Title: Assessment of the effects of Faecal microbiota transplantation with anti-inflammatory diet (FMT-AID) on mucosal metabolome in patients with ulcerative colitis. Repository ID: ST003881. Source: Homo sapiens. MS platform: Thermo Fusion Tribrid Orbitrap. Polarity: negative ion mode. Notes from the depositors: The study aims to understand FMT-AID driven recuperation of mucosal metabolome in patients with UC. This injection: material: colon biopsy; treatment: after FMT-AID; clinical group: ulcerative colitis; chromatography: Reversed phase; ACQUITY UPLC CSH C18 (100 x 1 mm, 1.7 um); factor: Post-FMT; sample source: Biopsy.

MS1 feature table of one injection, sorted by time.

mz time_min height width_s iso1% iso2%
330.9209 7.95 7.5e3 59 - -
376.0863 7.95 7.3e3 16 - -
327.9213 7.95 7.0e3 14 - -
236.0929 7.98 7.9e4 12 - -
815.9216 7.98 6.6e4 7 79 -
306.0768 7.98 6.6e3 30 - -
215.1289 7.98 5.9e3 12 - -
127.0763 8.01 4.1e4 18 - -
239.0537 8.01 2.1e4 14 - -
175.0976 8.01 2.0e4 14 - -
271.1189 8.01 1.7e4 12 - -
90.7728 8.01 7.6e3 11 - -
207.0682 8.01 6.0e3 20 - -
153.0556 8.01 5.6e3 11 - -
319.1764 8.04 5.7e4 9 - -
168.0302 8.04 3.3e4 21 - -
333.1557 8.04 3.1e4 9 - -
221.0819 8.04 2.1e4 12 - -
269.1033 8.04 2.1e4 14 - -
317.1608 8.04 1.3e4 7 - -
130.9288 8.04 1.0e4 14 - -
218.9635 8.04 8.1e3 41 - -
116.9315 8.04 7.9e3 39 - -
227.0926 8.07 4.7e4 14 - -
364.1251 8.07 3.0e4 203 - -
177.0556 8.07 1.3e4 20 - -
229.1082 8.07 1.2e4 50 - -
112.0232 8.07 1.1e4 318 - -
181.0142 8.07 8.0e3 60 - -
275.1138 8.07 7.5e3 14 - -
258.0984 8.07 6.9e3 7 - -
178.0145 8.07 6.2e3 25 - -
195.0299 8.07 5.2e3 18 - -
163.0400 8.10 4.8e4 85 - -
217.1082 8.10 3.0e4 9 - -
468.2466 8.10 2.7e4 7 - -
385.1619 8.10 2.2e4 9 - -
275.1502 8.10 1.5e4 7 - -
237.0770 8.10 1.4e4 12 - -
259.1189 8.10 8.7e3 16 - -
